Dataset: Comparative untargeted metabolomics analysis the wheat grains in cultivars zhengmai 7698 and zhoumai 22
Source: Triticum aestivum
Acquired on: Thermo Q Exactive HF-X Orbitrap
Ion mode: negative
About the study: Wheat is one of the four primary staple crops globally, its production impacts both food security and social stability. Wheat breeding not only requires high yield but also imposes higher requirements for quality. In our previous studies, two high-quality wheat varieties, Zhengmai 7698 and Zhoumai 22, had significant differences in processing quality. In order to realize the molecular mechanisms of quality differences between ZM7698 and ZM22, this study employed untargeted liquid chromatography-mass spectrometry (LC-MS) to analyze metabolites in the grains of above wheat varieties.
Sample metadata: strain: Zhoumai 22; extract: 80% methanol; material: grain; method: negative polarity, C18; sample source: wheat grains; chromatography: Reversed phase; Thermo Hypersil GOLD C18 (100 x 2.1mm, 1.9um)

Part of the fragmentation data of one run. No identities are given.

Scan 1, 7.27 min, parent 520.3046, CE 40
	m/z: 78.9579 Int.: 24
	m/z: 112.9846 Int.: 54
	m/z: 180.9735 Int.: 9
	m/z: 195.1414 Int.: 15
	m/z: 216.8875 Int.: 34
	m/z: 248.9606 Int.: 31
	m/z: 277.2182 Int.: 22
	m/z: 295.2277 Int.: 68
	m/z: 300.9908 Int.: 9
	m/z: 520.3052 Int.: 100

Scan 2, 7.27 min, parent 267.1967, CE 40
	m/z: 116.9958 Int.: 15
	m/z: 178.9944 Int.: 17
	m/z: 199.0005 Int.: 11
	m/z: 206.9901 Int.: 21
	m/z: 214.7533 Int.: 66
	m/z: 216.9925 Int.: 22
	m/z: 218.9883 Int.: 11
	m/z: 226.9928 Int.: 27
	m/z: 247.0033 Int.: 21
	m/z: 267.1964 Int.: 100

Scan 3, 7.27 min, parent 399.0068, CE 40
	m/z: 96.9602 Int.: 28
	m/z: 244.9840 Int.: 17
	m/z: 245.9880 Int.: 14
	m/z: 275.9025 Int.: 16
	m/z: 300.9762 Int.: 100
	m/z: 301.0181 Int.: 31
	m/z: 318.9880 Int.: 18
	m/z: 338.9958 Int.: 45
	m/z: 358.9986 Int.: 48
	m/z: 378.9920 Int.: 54

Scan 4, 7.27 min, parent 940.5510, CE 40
	m/z: 74.8786 Int.: 9
	m/z: 195.1438 Int.: 8
	m/z: 199.9195 Int.: 8
	m/z: 215.2704 Int.: 100
	m/z: 216.7539 Int.: 9
	m/z: 230.9077 Int.: 9
	m/z: 300.9681 Int.: 12
	m/z: 301.0031 Int.: 27
	m/z: 310.3668 Int.: 9
	m/z: 310.7139 Int.: 9

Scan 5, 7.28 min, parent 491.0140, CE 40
	m/z: 115.0881 Int.: 25
	m/z: 189.1556 Int.: 23
	m/z: 300.9743 Int.: 100
	m/z: 301.0164 Int.: 50
	m/z: 314.9876 Int.: 29
	m/z: 364.9922 Int.: 25
	m/z: 397.2378 Int.: 22
	m/z: 430.9801 Int.: 24
	m/z: 450.9984 Int.: 37
	m/z: 470.9987 Int.: 45

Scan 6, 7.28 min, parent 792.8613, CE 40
	m/z: 181.2218 Int.: 21
	m/z: 271.9690 Int.: 20
	m/z: 301.0060 Int.: 100
	m/z: 711.0428 Int.: 32

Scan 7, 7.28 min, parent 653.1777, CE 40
	m/z: 91.0364 Int.: 12
	m/z: 214.0725 Int.: 89
	m/z: 214.0989 Int.: 100
	m/z: 301.0041 Int.: 43
	m/z: 326.3991 Int.: 12
	m/z: 382.3072 Int.: 13
	m/z: 506.3296 Int.: 13

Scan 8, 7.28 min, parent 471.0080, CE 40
	m/z: 109.0656 Int.: 42
	m/z: 112.9855 Int.: 26
	m/z: 193.0847 Int.: 26
	m/z: 223.0969 Int.: 30
	m/z: 300.9743 Int.: 45
	m/z: 301.0095 Int.: 27
	m/z: 335.2254 Int.: 50
	m/z: 403.2116 Int.: 22
	m/z: 418.4206 Int.: 22
	m/z: 471.0021 Int.: 100

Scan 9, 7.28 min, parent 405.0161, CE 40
	m/z: 68.9949 Int.: 7
	m/z: 132.9790 Int.: 7
	m/z: 213.9329 Int.: 100
	m/z: 240.9914 Int.: 9
	m/z: 300.9680 Int.: 13
	m/z: 301.0097 Int.: 17
	m/z: 324.9931 Int.: 11
	m/z: 344.9984 Int.: 11
	m/z: 364.9951 Int.: 21
	m/z: 384.9985 Int.: 19

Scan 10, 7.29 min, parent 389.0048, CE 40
	m/z: 174.9568 Int.: 22
	m/z: 214.8054 Int.: 25
	m/z: 214.8425 Int.: 100
	m/z: 214.8791 Int.: 40
	m/z: 221.7430 Int.: 30
	m/z: 288.9972 Int.: 26
	m/z: 300.9995 Int.: 26
	m/z: 328.9930 Int.: 38
	m/z: 348.9964 Int.: 27
	m/z: 368.9893 Int.: 63

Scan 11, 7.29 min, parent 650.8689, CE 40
	m/z: 174.9588 Int.: 61
	m/z: 300.9947 Int.: 100
	m/z: 384.6580 Int.: 56
	m/z: 468.9732 Int.: 44
	m/z: 593.4856 Int.: 52

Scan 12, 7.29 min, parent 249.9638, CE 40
	m/z: 112.9846 Int.: 100
	m/z: 113.9880 Int.: 93
	m/z: 205.1629 Int.: 5
	m/z: 229.9940 Int.: 5

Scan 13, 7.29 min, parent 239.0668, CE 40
	m/z: 102.9557 Int.: 50
	m/z: 112.9852 Int.: 3
	m/z: 190.9926 Int.: 5
	m/z: 199.0013 Int.: 2
	m/z: 207.0409 Int.: 15
	m/z: 214.7745 Int.: 4
	m/z: 214.8003 Int.: 11
	m/z: 218.9873 Int.: 5
	m/z: 223.0278 Int.: 11
	m/z: 239.0678 Int.: 100

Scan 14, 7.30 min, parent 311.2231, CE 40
	m/z: 118.9653 Int.: 8
	m/z: 139.1120 Int.: 2
	m/z: 146.9603 Int.: 52
	m/z: 171.1018 Int.: 5
	m/z: 174.9554 Int.: 100
	m/z: 211.1337 Int.: 2
	m/z: 242.9435 Int.: 8
	m/z: 290.9882 Int.: 2
	m/z: 293.2114 Int.: 7
	m/z: 311.2228 Int.: 90

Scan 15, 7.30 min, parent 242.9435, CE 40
	m/z: 118.9652 Int.: 15
	m/z: 146.9603 Int.: 69
	m/z: 160.9764 Int.: 3
	m/z: 174.9555 Int.: 100
	m/z: 214.9797 Int.: 4

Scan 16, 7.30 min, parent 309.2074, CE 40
	m/z: 96.9589 Int.: 47
	m/z: 104.9527 Int.: 100
	m/z: 110.9758 Int.: 19
	m/z: 204.9919 Int.: 15
	m/z: 240.9355 Int.: 16
	m/z: 240.9932 Int.: 20
	m/z: 268.9889 Int.: 21
	m/z: 288.9953 Int.: 31
	m/z: 291.1967 Int.: 39
	m/z: 300.9999 Int.: 21

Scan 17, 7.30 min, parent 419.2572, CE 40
	m/z: 152.9963 Int.: 17
	m/z: 168.9914 Int.: 6
	m/z: 266.9879 Int.: 7
	m/z: 283.2645 Int.: 100
	m/z: 300.9695 Int.: 7
	m/z: 301.0099 Int.: 10
	m/z: 358.9993 Int.: 15
	m/z: 378.9949 Int.: 15
	m/z: 398.9968 Int.: 16
	m/z: 419.2511 Int.: 8

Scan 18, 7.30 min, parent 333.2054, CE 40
	m/z: 96.9595 Int.: 16
	m/z: 112.9848 Int.: 36
	m/z: 214.9163 Int.: 94
	m/z: 222.0903 Int.: 27
	m/z: 264.9903 Int.: 16
	m/z: 265.1485 Int.: 47
	m/z: 266.9881 Int.: 17
	m/z: 312.9971 Int.: 25
	m/z: 315.1623 Int.: 23
	m/z: 333.2060 Int.: 100

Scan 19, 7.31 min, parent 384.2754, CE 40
	m/z: 112.9846 Int.: 100
	m/z: 180.9726 Int.: 16
	m/z: 214.9015 Int.: 3
	m/z: 248.9606 Int.: 16

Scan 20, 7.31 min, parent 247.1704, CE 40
	m/z: 110.9747 Int.: 4
	m/z: 150.9531 Int.: 3
	m/z: 178.9481 Int.: 3
	m/z: 178.9923 Int.: 4
	m/z: 198.9987 Int.: 2
	m/z: 206.9867 Int.: 3
	m/z: 217.9850 Int.: 2
	m/z: 218.0106 Int.: 1
	m/z: 226.9937 Int.: 5
	m/z: 247.1704 Int.: 100

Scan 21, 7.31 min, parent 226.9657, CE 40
	m/z: 102.9876 Int.: 15
	m/z: 114.9877 Int.: 20
	m/z: 130.9826 Int.: 83
	m/z: 140.9967 Int.: 7
	m/z: 142.9913 Int.: 11
	m/z: 158.9777 Int.: 100
	m/z: 163.0005 Int.: 10
	m/z: 178.9921 Int.: 13
	m/z: 206.9895 Int.: 10
	m/z: 216.7811 Int.: 15

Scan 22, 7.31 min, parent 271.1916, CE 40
	m/z: 116.9951 Int.: 4
	m/z: 202.9935 Int.: 6
	m/z: 204.9895 Int.: 12
	m/z: 209.1695 Int.: 5
	m/z: 209.1907 Int.: 43
	m/z: 213.8135 Int.: 41
	m/z: 230.9888 Int.: 4
	m/z: 250.9925 Int.: 11
	m/z: 253.1810 Int.: 36
	m/z: 271.1955 Int.: 100

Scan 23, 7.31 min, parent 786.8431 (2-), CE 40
	m/z: 134.1072 Int.: 12
	m/z: 170.9850 Int.: 11
	m/z: 174.9557 Int.: 13
	m/z: 213.4805 Int.: 96
	m/z: 213.5070 Int.: 100
	m/z: 300.9856 Int.: 56
	m/z: 336.1522 Int.: 11
	m/z: 488.5678 Int.: 10
	m/z: 979.1284 Int.: 11
	m/z: 1212.0554 Int.: 11

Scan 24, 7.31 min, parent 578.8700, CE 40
	m/z: 102.9556 Int.: 74
	m/z: 112.9856 Int.: 25
	m/z: 170.9448 Int.: 13
	m/z: 215.2371 Int.: 100
	m/z: 238.9348 Int.: 32
	m/z: 293.2148 Int.: 18
	m/z: 301.0051 Int.: 22
	m/z: 306.9238 Int.: 30
	m/z: 499.0054 Int.: 10
	m/z: 518.2997 Int.: 27

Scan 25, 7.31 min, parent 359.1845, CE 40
	m/z: 112.9853 Int.: 29
	m/z: 171.1045 Int.: 35
	m/z: 273.1914 Int.: 45
	m/z: 290.9913 Int.: 46
	m/z: 291.1960 Int.: 100
	m/z: 300.9770 Int.: 27
	m/z: 313.1831 Int.: 32
	m/z: 318.9872 Int.: 46
	m/z: 338.9947 Int.: 73
	m/z: 359.1849 Int.: 84

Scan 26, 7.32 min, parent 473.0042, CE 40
	m/z: 60.0525 Int.: 30
	m/z: 105.0839 Int.: 35
	m/z: 154.0940 Int.: 32
	m/z: 189.2265 Int.: 41
	m/z: 245.7913 Int.: 37
	m/z: 300.9983 Int.: 100
	m/z: 364.9917 Int.: 53
	m/z: 412.9925 Int.: 37
	m/z: 432.9962 Int.: 69
	m/z: 452.9969 Int.: 57

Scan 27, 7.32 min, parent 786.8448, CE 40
	m/z: 57.9968 Int.: 15
	m/z: 58.0001 Int.: 16
	m/z: 116.8380 Int.: 20
	m/z: 300.9761 Int.: 100
	m/z: 301.0179 Int.: 23
	m/z: 710.2134 Int.: 32
	m/z: 772.6425 Int.: 17

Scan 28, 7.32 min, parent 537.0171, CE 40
	m/z: 78.9583 Int.: 30
	m/z: 112.9853 Int.: 100
	m/z: 293.2168 Int.: 30
	m/z: 300.9715 Int.: 50
	m/z: 301.0110 Int.: 55
	m/z: 352.9854 Int.: 27

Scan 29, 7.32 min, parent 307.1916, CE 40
	m/z: 102.9557 Int.: 100
	m/z: 112.9848 Int.: 13
	m/z: 170.9432 Int.: 8
	m/z: 215.0479 Int.: 17
	m/z: 216.9924 Int.: 3
	m/z: 226.9956 Int.: 5
	m/z: 238.9948 Int.: 3
	m/z: 266.9909 Int.: 9
	m/z: 286.9986 Int.: 9
	m/z: 307.1960 Int.: 15

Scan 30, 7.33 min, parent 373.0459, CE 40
	m/z: 74.9899 Int.: 24
	m/z: 91.0210 Int.: 100
	m/z: 146.9601 Int.: 71
	m/z: 174.9556 Int.: 92
	m/z: 215.0357 Int.: 41
	m/z: 304.9124 Int.: 75
	m/z: 312.9934 Int.: 21
	m/z: 332.9986 Int.: 21
	m/z: 357.0140 Int.: 49
	m/z: 358.9988 Int.: 23

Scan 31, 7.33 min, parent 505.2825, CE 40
	m/z: 146.9616 Int.: 8
	m/z: 164.9271 Int.: 30
	m/z: 174.9561 Int.: 11
	m/z: 232.9161 Int.: 12
	m/z: 242.9449 Int.: 10
	m/z: 301.0005 Int.: 45
	m/z: 340.9861 Int.: 8
	m/z: 444.9967 Int.: 9
	m/z: 484.9998 Int.: 13
	m/z: 505.2829 Int.: 100

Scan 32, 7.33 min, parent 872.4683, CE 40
	m/z: 82.0992 Int.: 10
	m/z: 112.9853 Int.: 13
	m/z: 146.1064 Int.: 10
	m/z: 172.9379 Int.: 10
	m/z: 173.0084 Int.: 9
	m/z: 215.1653 Int.: 20
	m/z: 215.1906 Int.: 100
	m/z: 253.2762 Int.: 9
	m/z: 300.9727 Int.: 20
	m/z: 301.0130 Int.: 16

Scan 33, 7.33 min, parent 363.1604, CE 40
	m/z: 114.9876 Int.: 20
	m/z: 130.9827 Int.: 50
	m/z: 158.9779 Int.: 100
	m/z: 214.8375 Int.: 49
	m/z: 226.9660 Int.: 40
	m/z: 301.0024 Int.: 10
	m/z: 302.9913 Int.: 14
	m/z: 322.9977 Int.: 12
	m/z: 334.1212 Int.: 16
	m/z: 363.1617 Int.: 39

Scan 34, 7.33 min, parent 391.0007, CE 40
	m/z: 215.2657 Int.: 100
	m/z: 254.9892 Int.: 33
	m/z: 300.9946 Int.: 30
	m/z: 302.9916 Int.: 16
	m/z: 304.9879 Int.: 33
	m/z: 322.9982 Int.: 10
	m/z: 330.9828 Int.: 15
	m/z: 350.9938 Int.: 27
	m/z: 370.9933 Int.: 25
	m/z: 390.9960 Int.: 65

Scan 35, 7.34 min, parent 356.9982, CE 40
	m/z: 215.2522 Int.: 90
	m/z: 240.9923 Int.: 43
	m/z: 266.9898 Int.: 39
	m/z: 276.9904 Int.: 35
	m/z: 289.1835 Int.: 45
	m/z: 290.9890 Int.: 43
	m/z: 296.9986 Int.: 36
	m/z: 316.9893 Int.: 65
	m/z: 336.9970 Int.: 53
	m/z: 356.9967 Int.: 100

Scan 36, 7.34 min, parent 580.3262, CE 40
	m/z: 61.9401 Int.: 6
	m/z: 78.9583 Int.: 15
	m/z: 171.1030 Int.: 14
	m/z: 216.9373 Int.: 48
	m/z: 224.0718 Int.: 8
	m/z: 277.2200 Int.: 15
	m/z: 295.2281 Int.: 41
	m/z: 300.9760 Int.: 11
	m/z: 504.6060 Int.: 7
	m/z: 520.3053 Int.: 100

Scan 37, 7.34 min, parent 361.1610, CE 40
	m/z: 79.9566 Int.: 9
	m/z: 89.0232 Int.: 30
	m/z: 112.9856 Int.: 7
	m/z: 157.0108 Int.: 31
	m/z: 252.9923 Int.: 11
	m/z: 293.1747 Int.: 100
	m/z: 293.2114 Int.: 10
	m/z: 300.9953 Int.: 46
	m/z: 321.0024 Int.: 11
	m/z: 340.9909 Int.: 16

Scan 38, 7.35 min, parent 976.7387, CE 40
	m/z: 182.0269 Int.: 16
	m/z: 250.7354 Int.: 21
	m/z: 255.2333 Int.: 38
	m/z: 279.2329 Int.: 100
	m/z: 300.9740 Int.: 59
	m/z: 301.0157 Int.: 42
	m/z: 391.2327 Int.: 22
	m/z: 392.9123 Int.: 21
	m/z: 555.5713 Int.: 19
	m/z: 976.7472 Int.: 50

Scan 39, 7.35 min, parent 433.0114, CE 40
	m/z: 152.9970 Int.: 35
	m/z: 160.9766 Int.: 21
	m/z: 284.9763 Int.: 28
	m/z: 300.9854 Int.: 30
	m/z: 315.1618 Int.: 35
	m/z: 347.2600 Int.: 89
	m/z: 365.2749 Int.: 45
	m/z: 387.2529 Int.: 100
	m/z: 392.9933 Int.: 21
	m/z: 433.0059 Int.: 73

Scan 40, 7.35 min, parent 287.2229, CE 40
	m/z: 85.0650 Int.: 5
	m/z: 155.1447 Int.: 8
	m/z: 178.9933 Int.: 5
	m/z: 190.9906 Int.: 7
	m/z: 216.9916 Int.: 7
	m/z: 218.9828 Int.: 13
	m/z: 226.9956 Int.: 8
	m/z: 247.0021 Int.: 6
	m/z: 266.9900 Int.: 25
	m/z: 287.2226 Int.: 100

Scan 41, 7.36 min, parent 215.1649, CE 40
	m/z: 59.0127 Int.: 100
	m/z: 116.9945 Int.: 2
	m/z: 128.9951 Int.: 2
	m/z: 166.9919 Int.: 7
	m/z: 194.9877 Int.: 7
	m/z: 215.1649 Int.: 63

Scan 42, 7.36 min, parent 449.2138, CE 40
	m/z: 78.9578 Int.: 50
	m/z: 112.9844 Int.: 35
	m/z: 152.9950 Int.: 100
	m/z: 174.9565 Int.: 15
	m/z: 214.2627 Int.: 53
	m/z: 300.9971 Int.: 27
	m/z: 313.2384 Int.: 28
	m/z: 335.2249 Int.: 23
	m/z: 381.2257 Int.: 39
	m/z: 428.9934 Int.: 14

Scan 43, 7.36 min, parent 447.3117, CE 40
	m/z: 118.9654 Int.: 5
	m/z: 146.9603 Int.: 45
	m/z: 152.9970 Int.: 6
	m/z: 174.9554 Int.: 100
	m/z: 213.8219 Int.: 10
	m/z: 213.8479 Int.: 4
	m/z: 242.9435 Int.: 47
	m/z: 310.9302 Int.: 6
	m/z: 429.3025 Int.: 5
	m/z: 447.3128 Int.: 17

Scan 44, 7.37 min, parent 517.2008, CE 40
	m/z: 112.9858 Int.: 41
	m/z: 146.9615 Int.: 20
	m/z: 152.9961 Int.: 25
	m/z: 174.9576 Int.: 44
	m/z: 216.2308 Int.: 22
	m/z: 216.2557 Int.: 100
	m/z: 300.9986 Int.: 33
	m/z: 381.2318 Int.: 32
	m/z: 449.2300 Int.: 27
	m/z: 497.0049 Int.: 22

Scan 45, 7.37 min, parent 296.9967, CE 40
	m/z: 92.9273 Int.: 17
	m/z: 149.0102 Int.: 29
	m/z: 160.9755 Int.: 47
	m/z: 216.2156 Int.: 16
	m/z: 216.2589 Int.: 23
	m/z: 228.9884 Int.: 37
	m/z: 248.9981 Int.: 17
	m/z: 256.9873 Int.: 38
	m/z: 276.9945 Int.: 42
	m/z: 296.9956 Int.: 100

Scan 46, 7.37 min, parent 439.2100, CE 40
	m/z: 98.0003 Int.: 3
	m/z: 166.9251 Int.: 6
	m/z: 174.9576 Int.: 6
	m/z: 214.8683 Int.: 17
	m/z: 214.8951 Int.: 18
	m/z: 301.0047 Int.: 7
	m/z: 378.9878 Int.: 4
	m/z: 398.9951 Int.: 4
	m/z: 421.2066 Int.: 9
	m/z: 439.2109 Int.: 100

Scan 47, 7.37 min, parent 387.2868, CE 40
	m/z: 112.9844 Int.: 100
	m/z: 114.9887 Int.: 65
	m/z: 123.0455 Int.: 37
	m/z: 179.1089 Int.: 31
	m/z: 300.9938 Int.: 47
	m/z: 315.1585 Int.: 77
	m/z: 326.9900 Int.: 26
	m/z: 346.9988 Int.: 45
	m/z: 366.9933 Int.: 44
	m/z: 369.2436 Int.: 25

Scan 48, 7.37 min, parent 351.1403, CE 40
	m/z: 59.0127 Int.: 50
	m/z: 96.9598 Int.: 15
	m/z: 112.9854 Int.: 16
	m/z: 215.1649 Int.: 82
	m/z: 221.1939 Int.: 38
	m/z: 283.1567 Int.: 100
	m/z: 283.1954 Int.: 46
	m/z: 290.9925 Int.: 30
	m/z: 300.9798 Int.: 59
	m/z: 330.9885 Int.: 18

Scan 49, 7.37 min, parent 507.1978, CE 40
	m/z: 166.9247 Int.: 20
	m/z: 214.9959 Int.: 97
	m/z: 215.0221 Int.: 23
	m/z: 279.2365 Int.: 20
	m/z: 301.0063 Int.: 22
	m/z: 421.2065 Int.: 13
	m/z: 439.2108 Int.: 100
	m/z: 467.0019 Int.: 14
	m/z: 507.2048 Int.: 89

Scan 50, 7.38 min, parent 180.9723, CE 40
	m/z: 59.0127 Int.: 3
	m/z: 71.0127 Int.: 2
	m/z: 89.0233 Int.: 3
	m/z: 101.0234 Int.: 3
	m/z: 112.9846 Int.: 100
	m/z: 166.0269 Int.: 2

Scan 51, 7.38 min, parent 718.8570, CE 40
	m/z: 59.9448 Int.: 9
	m/z: 77.9429 Int.: 8
	m/z: 117.0016 Int.: 9
	m/z: 215.1671 Int.: 22
	m/z: 215.1922 Int.: 100
	m/z: 300.9885 Int.: 38
	m/z: 371.2951 Int.: 11

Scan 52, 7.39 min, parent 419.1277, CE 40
	m/z: 59.0130 Int.: 9
	m/z: 112.9851 Int.: 8
	m/z: 152.9951 Int.: 19
	m/z: 215.1643 Int.: 20
	m/z: 283.1526 Int.: 25
	m/z: 283.2643 Int.: 100
	m/z: 300.9688 Int.: 13
	m/z: 301.0128 Int.: 13
	m/z: 358.9997 Int.: 5
	m/z: 378.9881 Int.: 9

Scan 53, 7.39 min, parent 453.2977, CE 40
	m/z: 112.9845 Int.: 100
	m/z: 180.9725 Int.: 19
	m/z: 213.7810 Int.: 4
	m/z: 213.8072 Int.: 3
	m/z: 248.9606 Int.: 34
	m/z: 316.9477 Int.: 4
	m/z: 389.2813 Int.: 2

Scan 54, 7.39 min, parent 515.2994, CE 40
	m/z: 118.9665 Int.: 3
	m/z: 146.9602 Int.: 45
	m/z: 174.9307 Int.: 3
	m/z: 174.9554 Int.: 100
	m/z: 216.9415 Int.: 9
	m/z: 242.9434 Int.: 48
	m/z: 310.9305 Int.: 18
	m/z: 429.3089 Int.: 4
	m/z: 447.3187 Int.: 2
	m/z: 515.2999 Int.: 9

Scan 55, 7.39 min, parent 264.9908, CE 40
	m/z: 78.9586 Int.: 7
	m/z: 96.9589 Int.: 100
	m/z: 112.9855 Int.: 7
	m/z: 176.9974 Int.: 3
	m/z: 178.9937 Int.: 6
	m/z: 197.0049 Int.: 4
	m/z: 216.9895 Int.: 18
	m/z: 224.9985 Int.: 4
	m/z: 244.9828 Int.: 14
	m/z: 264.9939 Int.: 36

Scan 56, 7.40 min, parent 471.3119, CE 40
	m/z: 109.0653 Int.: 30
	m/z: 112.9857 Int.: 35
	m/z: 217.1844 Int.: 100
	m/z: 301.0044 Int.: 24
	m/z: 451.0018 Int.: 14
	m/z: 471.3131 Int.: 81

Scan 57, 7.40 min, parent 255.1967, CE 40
	m/z: 78.9584 Int.: 7
	m/z: 92.9951 Int.: 7
	m/z: 178.9928 Int.: 5
	m/z: 186.9401 Int.: 14
	m/z: 194.9880 Int.: 9
	m/z: 206.9895 Int.: 5
	m/z: 214.9948 Int.: 20
	m/z: 215.0153 Int.: 6
	m/z: 235.0023 Int.: 11
	m/z: 255.1996 Int.: 100

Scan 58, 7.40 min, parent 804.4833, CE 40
	m/z: 78.9582 Int.: 15
	m/z: 166.1063 Int.: 7
	m/z: 215.1035 Int.: 95
	m/z: 255.2370 Int.: 28
	m/z: 279.2361 Int.: 14
	m/z: 281.2480 Int.: 100
	m/z: 300.8748 Int.: 8
	m/z: 300.9993 Int.: 23
	m/z: 725.2964 Int.: 8
	m/z: 744.5657 Int.: 12

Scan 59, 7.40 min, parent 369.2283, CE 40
	m/z: 136.9335 Int.: 28
	m/z: 146.9623 Int.: 21
	m/z: 164.9265 Int.: 100
	m/z: 174.9557 Int.: 44
	m/z: 215.2003 Int.: 53
	m/z: 215.2269 Int.: 28
	m/z: 232.9176 Int.: 28
	m/z: 277.1812 Int.: 100
	m/z: 295.1913 Int.: 73
	m/z: 328.9904 Int.: 20

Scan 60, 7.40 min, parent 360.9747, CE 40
	m/z: 89.0233 Int.: 100
	m/z: 157.0109 Int.: 81
	m/z: 209.1557 Int.: 21
	m/z: 275.2052 Int.: 22
	m/z: 293.1779 Int.: 61
	m/z: 293.2162 Int.: 74
	m/z: 297.1863 Int.: 18
	m/z: 300.9826 Int.: 72
	m/z: 320.9980 Int.: 18
	m/z: 340.9897 Int.: 30

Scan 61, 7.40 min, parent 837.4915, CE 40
	m/z: 301.0070 Int.: 100
	m/z: 401.6566 Int.: 62
	m/z: 525.9269 Int.: 63
	m/z: 745.9775 Int.: 53

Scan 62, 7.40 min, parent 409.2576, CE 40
	m/z: 152.9960 Int.: 31
	m/z: 159.1120 Int.: 17
	m/z: 255.2383 Int.: 27
	m/z: 281.2478 Int.: 67
	m/z: 297.2815 Int.: 67
	m/z: 300.9915 Int.: 78
	m/z: 341.2691 Int.: 81
	m/z: 368.9853 Int.: 27
	m/z: 388.9850 Int.: 31
	m/z: 409.2586 Int.: 100

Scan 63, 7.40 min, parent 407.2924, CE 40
	m/z: 185.0951 Int.: 48
	m/z: 247.2098 Int.: 24
	m/z: 290.9902 Int.: 21
	m/z: 300.9795 Int.: 49
	m/z: 326.9912 Int.: 26
	m/z: 346.9921 Int.: 25
	m/z: 366.9964 Int.: 34
	m/z: 387.0035 Int.: 34
	m/z: 389.2808 Int.: 100
	m/z: 407.2876 Int.: 47

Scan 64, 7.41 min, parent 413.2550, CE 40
	m/z: 118.9665 Int.: 14
	m/z: 146.9613 Int.: 31
	m/z: 216.1870 Int.: 35
	m/z: 216.2127 Int.: 100
	m/z: 300.9936 Int.: 30
	m/z: 312.9927 Int.: 19
	m/z: 345.1265 Int.: 31
	m/z: 352.9901 Int.: 39
	m/z: 372.9932 Int.: 28
	m/z: 392.9960 Int.: 18

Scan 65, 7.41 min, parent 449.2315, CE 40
	m/z: 78.9579 Int.: 48
	m/z: 112.9857 Int.: 18
	m/z: 146.9615 Int.: 10
	m/z: 152.9951 Int.: 100
	m/z: 174.9572 Int.: 15
	m/z: 300.9889 Int.: 39
	m/z: 313.2427 Int.: 16
	m/z: 381.2238 Int.: 10
	m/z: 381.2727 Int.: 14
	m/z: 408.9962 Int.: 11

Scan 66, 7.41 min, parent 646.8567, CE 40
	m/z: 58.6441 Int.: 9
	m/z: 58.7054 Int.: 9
	m/z: 62.4011 Int.: 12
	m/z: 94.4080 Int.: 8
	m/z: 200.0238 Int.: 9
	m/z: 215.4919 Int.: 100
	m/z: 261.4513 Int.: 9
	m/z: 277.5089 Int.: 8
	m/z: 300.9696 Int.: 16
	m/z: 301.0065 Int.: 27

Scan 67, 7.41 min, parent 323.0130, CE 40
	m/z: 186.9399 Int.: 31
	m/z: 214.9943 Int.: 32
	m/z: 216.9903 Int.: 28
	m/z: 254.9883 Int.: 31
	m/z: 255.1996 Int.: 70
	m/z: 262.9962 Int.: 40
	m/z: 277.1827 Int.: 59
	m/z: 282.9822 Int.: 29
	m/z: 301.0034 Int.: 100
	m/z: 302.9914 Int.: 60

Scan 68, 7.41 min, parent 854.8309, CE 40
	m/z: 73.9194 Int.: 48
	m/z: 94.0447 Int.: 48
	m/z: 123.9274 Int.: 47
	m/z: 160.0328 Int.: 44
	m/z: 301.0013 Int.: 100
	m/z: 547.2820 Int.: 61
	m/z: 656.2352 Int.: 50
	m/z: 746.3008 Int.: 50

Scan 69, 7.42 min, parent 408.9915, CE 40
	m/z: 78.9585 Int.: 23
	m/z: 152.9966 Int.: 38
	m/z: 281.2536 Int.: 76
	m/z: 297.2824 Int.: 38
	m/z: 301.0042 Int.: 31
	m/z: 340.9900 Int.: 28
	m/z: 341.2753 Int.: 100
	m/z: 368.9840 Int.: 28
	m/z: 388.9908 Int.: 42
	m/z: 390.2899 Int.: 31

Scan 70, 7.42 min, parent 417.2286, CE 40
	m/z: 98.0003 Int.: 1
	m/z: 215.0260 Int.: 6
	m/z: 300.9954 Int.: 2
	m/z: 327.2324 Int.: 5
	m/z: 355.2274 Int.: 3
	m/z: 371.2282 Int.: 1
	m/z: 373.2392 Int.: 6
	m/z: 397.0009 Int.: 2
	m/z: 399.2174 Int.: 6
	m/z: 417.2284 Int.: 100

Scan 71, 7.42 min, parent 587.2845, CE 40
	m/z: 78.9581 Int.: 25
	m/z: 110.9755 Int.: 16
	m/z: 112.9856 Int.: 16
	m/z: 152.9947 Int.: 33
	m/z: 213.8561 Int.: 57
	m/z: 213.8825 Int.: 39
	m/z: 241.0145 Int.: 21
	m/z: 271.2290 Int.: 48
	m/z: 300.9903 Int.: 27
	m/z: 587.2850 Int.: 100

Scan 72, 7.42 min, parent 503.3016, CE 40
	m/z: 83.0500 Int.: 14
	m/z: 109.0661 Int.: 15
	m/z: 125.0612 Int.: 15
	m/z: 174.9573 Int.: 11
	m/z: 300.9680 Int.: 35
	m/z: 301.0112 Int.: 48
	m/z: 399.2530 Int.: 48
	m/z: 443.2502 Int.: 26
	m/z: 483.0055 Int.: 14
	m/z: 503.2993 Int.: 100

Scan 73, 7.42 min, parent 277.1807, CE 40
	m/z: 134.0373 Int.: 6
	m/z: 140.9960 Int.: 6
	m/z: 188.9976 Int.: 6
	m/z: 192.9913 Int.: 13
	m/z: 205.1615 Int.: 11
	m/z: 216.9927 Int.: 6
	m/z: 228.9897 Int.: 15
	m/z: 233.1577 Int.: 8
	m/z: 256.9876 Int.: 11
	m/z: 277.1841 Int.: 100

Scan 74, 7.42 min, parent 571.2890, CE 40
	m/z: 91.0301 Int.: 29
	m/z: 152.9967 Int.: 47
	m/z: 218.0509 Int.: 100
	m/z: 218.0775 Int.: 91
	m/z: 241.0142 Int.: 46
	m/z: 255.2356 Int.: 54
	m/z: 301.0006 Int.: 56
	m/z: 503.3060 Int.: 37

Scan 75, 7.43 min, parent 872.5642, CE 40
	m/z: 112.9857 Int.: 13
	m/z: 194.8020 Int.: 7
	m/z: 213.7902 Int.: 33
	m/z: 213.8161 Int.: 100
	m/z: 301.0097 Int.: 19
	m/z: 713.5980 Int.: 8
	m/z: 753.4365 Int.: 8

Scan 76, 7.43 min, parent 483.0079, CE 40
	m/z: 53.0319 Int.: 16
	m/z: 119.1011 Int.: 18
	m/z: 215.9356 Int.: 94
	m/z: 215.9620 Int.: 100
	m/z: 278.9189 Int.: 29
	m/z: 289.0156 Int.: 17
	m/z: 301.0006 Int.: 52
	m/z: 370.9543 Int.: 22
	m/z: 463.0004 Int.: 23
	m/z: 483.0046 Int.: 60

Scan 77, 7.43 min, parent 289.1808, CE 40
	m/z: 130.9838 Int.: 36
	m/z: 146.9603 Int.: 53
	m/z: 158.9776 Int.: 38
	m/z: 174.9557 Int.: 83
	m/z: 215.1835 Int.: 100
	m/z: 228.9914 Int.: 22
	m/z: 240.9919 Int.: 35
	m/z: 248.9998 Int.: 24
	m/z: 268.9876 Int.: 29
	m/z: 289.1808 Int.: 84

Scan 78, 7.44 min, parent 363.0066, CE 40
	m/z: 114.9875 Int.: 16
	m/z: 130.9826 Int.: 43
	m/z: 158.9777 Int.: 100
	m/z: 226.9656 Int.: 48
	m/z: 279.1989 Int.: 6
	m/z: 301.0015 Int.: 26
	m/z: 302.9895 Int.: 8
	m/z: 322.9943 Int.: 7
	m/z: 343.0028 Int.: 10
	m/z: 363.0031 Int.: 25

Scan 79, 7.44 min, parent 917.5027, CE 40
	m/z: 65.9778 Int.: 16
	m/z: 106.9633 Int.: 19
	m/z: 300.9938 Int.: 100
	m/z: 328.8065 Int.: 18
	m/z: 333.0660 Int.: 17
	m/z: 570.9116 Int.: 20

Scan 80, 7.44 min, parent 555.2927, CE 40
	m/z: 125.0971 Int.: 43
	m/z: 134.0368 Int.: 49
	m/z: 149.0608 Int.: 62
	m/z: 187.0979 Int.: 34
	m/z: 221.7405 Int.: 65
	m/z: 300.9670 Int.: 46
	m/z: 410.1363 Int.: 32
	m/z: 443.3193 Int.: 45
	m/z: 487.3159 Int.: 100
	m/z: 555.2997 Int.: 85

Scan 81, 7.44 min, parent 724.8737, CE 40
	m/z: 51.4586 Int.: 7
	m/z: 62.4051 Int.: 10
	m/z: 74.7863 Int.: 8
	m/z: 84.4190 Int.: 9
	m/z: 115.4380 Int.: 8
	m/z: 215.1319 Int.: 12
	m/z: 215.1541 Int.: 100
	m/z: 230.5352 Int.: 8
	m/z: 300.9843 Int.: 26

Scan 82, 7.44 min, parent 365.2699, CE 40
	m/z: 132.9812 Int.: 10
	m/z: 160.9770 Int.: 20
	m/z: 228.9644 Int.: 7
	m/z: 278.9898 Int.: 7
	m/z: 300.9692 Int.: 18
	m/z: 301.0131 Int.: 19
	m/z: 324.9949 Int.: 7
	m/z: 344.9844 Int.: 8
	m/z: 347.2597 Int.: 100
	m/z: 365.2707 Int.: 70

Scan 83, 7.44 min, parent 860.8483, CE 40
	m/z: 79.0484 Int.: 21
	m/z: 268.9171 Int.: 25
	m/z: 300.9669 Int.: 95
	m/z: 301.0109 Int.: 100
	m/z: 329.3215 Int.: 27
	m/z: 362.3699 Int.: 25
	m/z: 474.7272 Int.: 32
	m/z: 704.9890 Int.: 23
	m/z: 710.2303 Int.: 30
	m/z: 710.3433 Int.: 31

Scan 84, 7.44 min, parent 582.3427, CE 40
	m/z: 146.9603 Int.: 43
	m/z: 174.9554 Int.: 100
	m/z: 183.1395 Int.: 12
	m/z: 214.9722 Int.: 92
	m/z: 242.9429 Int.: 58
	m/z: 297.2491 Int.: 39
	m/z: 300.9737 Int.: 18
	m/z: 310.9319 Int.: 16
	m/z: 378.9228 Int.: 12
	m/z: 522.3190 Int.: 68

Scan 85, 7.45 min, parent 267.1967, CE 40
	m/z: 98.9554 Int.: 3
	m/z: 178.9937 Int.: 4
	m/z: 206.9892 Int.: 3
	m/z: 214.2465 Int.: 13
	m/z: 214.2729 Int.: 8
	m/z: 216.9919 Int.: 6
	m/z: 223.2088 Int.: 3
	m/z: 226.9927 Int.: 7
	m/z: 247.0029 Int.: 5
	m/z: 267.1967 Int.: 100

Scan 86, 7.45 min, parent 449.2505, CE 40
	m/z: 78.9586 Int.: 51
	m/z: 112.9854 Int.: 20
	m/z: 152.9949 Int.: 100
	m/z: 174.9569 Int.: 32
	m/z: 199.1351 Int.: 21
	m/z: 220.9155 Int.: 25
	m/z: 220.9417 Int.: 39
	m/z: 313.2411 Int.: 17
	m/z: 381.2701 Int.: 37
	m/z: 388.9897 Int.: 19

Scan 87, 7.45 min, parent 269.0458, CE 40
	m/z: 171.0465 Int.: 6
	m/z: 197.0618 Int.: 5
	m/z: 214.0973 Int.: 23
	m/z: 214.1234 Int.: 10
	m/z: 228.9919 Int.: 15
	m/z: 240.9923 Int.: 5
	m/z: 241.0509 Int.: 19
	m/z: 248.9963 Int.: 9
	m/z: 251.2061 Int.: 7
	m/z: 269.0460 Int.: 100

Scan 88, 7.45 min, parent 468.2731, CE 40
	m/z: 78.9585 Int.: 16
	m/z: 140.0126 Int.: 8
	m/z: 168.9904 Int.: 8
	m/z: 196.0405 Int.: 13
	m/z: 218.9885 Int.: 15
	m/z: 268.9855 Int.: 11
	m/z: 271.2279 Int.: 99
	m/z: 300.9853 Int.: 54
	m/z: 384.0000 Int.: 8
	m/z: 468.2729 Int.: 100

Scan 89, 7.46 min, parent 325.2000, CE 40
	m/z: 83.0498 Int.: 23
	m/z: 183.0138 Int.: 33
	m/z: 256.9859 Int.: 11
	m/z: 257.2122 Int.: 100
	m/z: 264.9939 Int.: 30
	m/z: 276.9928 Int.: 18
	m/z: 284.9974 Int.: 15
	m/z: 300.9942 Int.: 76
	m/z: 304.9902 Int.: 30

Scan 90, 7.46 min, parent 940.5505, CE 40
	m/z: 161.8221 Int.: 31
	m/z: 221.7443 Int.: 47
	m/z: 300.9575 Int.: 51
	m/z: 301.0083 Int.: 100
	m/z: 301.7189 Int.: 32

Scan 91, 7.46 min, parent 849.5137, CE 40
	m/z: 78.9587 Int.: 43
	m/z: 152.9968 Int.: 16
	m/z: 241.0145 Int.: 22
	m/z: 271.2318 Int.: 38
	m/z: 279.2367 Int.: 38
	m/z: 300.9855 Int.: 100
	m/z: 575.1138 Int.: 13
	m/z: 653.6443 Int.: 18
	m/z: 682.6176 Int.: 15
	m/z: 709.8852 Int.: 22

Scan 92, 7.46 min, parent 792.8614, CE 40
	m/z: 79.9957 Int.: 22
	m/z: 301.0013 Int.: 100
	m/z: 405.0435 Int.: 23
	m/z: 694.5909 Int.: 27

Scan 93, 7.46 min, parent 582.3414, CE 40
	m/z: 146.9619 Int.: 35
	m/z: 174.9551 Int.: 84
	m/z: 183.1402 Int.: 13
	m/z: 214.0391 Int.: 31
	m/z: 214.0645 Int.: 100
	m/z: 242.9425 Int.: 42
	m/z: 297.2472 Int.: 33
	m/z: 301.0008 Int.: 29
	m/z: 310.9370 Int.: 28
	m/z: 522.3194 Int.: 76

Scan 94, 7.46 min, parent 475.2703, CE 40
	m/z: 99.0090 Int.: 4
	m/z: 133.0287 Int.: 19
	m/z: 155.0457 Int.: 4
	m/z: 161.0237 Int.: 100
	m/z: 300.9938 Int.: 23
	m/z: 313.2413 Int.: 9
	m/z: 336.9842 Int.: 4
	m/z: 414.9880 Int.: 6
	m/z: 417.2281 Int.: 20
	m/z: 454.9991 Int.: 5

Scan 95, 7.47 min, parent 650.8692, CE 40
	m/z: 54.0146 Int.: 21
	m/z: 174.9574 Int.: 42
	m/z: 195.1428 Int.: 25
	m/z: 300.9941 Int.: 100

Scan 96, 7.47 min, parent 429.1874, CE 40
	m/z: 89.0241 Int.: 48
	m/z: 112.9845 Int.: 100
	m/z: 157.0126 Int.: 44
	m/z: 215.0375 Int.: 33
	m/z: 215.0626 Int.: 96
	m/z: 275.2053 Int.: 20
	m/z: 293.2121 Int.: 69
	m/z: 301.0029 Int.: 31
	m/z: 315.1955 Int.: 17
	m/z: 361.1999 Int.: 100

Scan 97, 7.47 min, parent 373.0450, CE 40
	m/z: 146.9602 Int.: 40
	m/z: 174.9553 Int.: 56
	m/z: 208.9756 Int.: 41
	m/z: 213.8857 Int.: 22
	m/z: 213.9117 Int.: 74
	m/z: 225.0073 Int.: 52
	m/z: 300.9896 Int.: 28
	m/z: 301.2211 Int.: 24
	m/z: 304.9140 Int.: 43
	m/z: 357.0137 Int.: 100

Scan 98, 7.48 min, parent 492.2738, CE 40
	m/z: 78.9585 Int.: 24
	m/z: 205.1670 Int.: 8
	m/z: 215.9116 Int.: 100
	m/z: 295.2277 Int.: 57
	m/z: 301.0055 Int.: 19
	m/z: 492.2739 Int.: 66

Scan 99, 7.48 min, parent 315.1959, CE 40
	m/z: 110.9746 Int.: 51
	m/z: 150.9550 Int.: 12
	m/z: 178.9474 Int.: 16
	m/z: 178.9650 Int.: 9
	m/z: 215.9078 Int.: 11
	m/z: 266.9905 Int.: 13
	m/z: 294.9865 Int.: 10
	m/z: 297.2438 Int.: 29
	m/z: 313.2378 Int.: 22
	m/z: 315.1998 Int.: 100

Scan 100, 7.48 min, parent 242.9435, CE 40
	m/z: 118.9652 Int.: 14
	m/z: 146.9603 Int.: 69
	m/z: 160.9761 Int.: 3
	m/z: 174.9555 Int.: 100
	m/z: 214.9705 Int.: 3
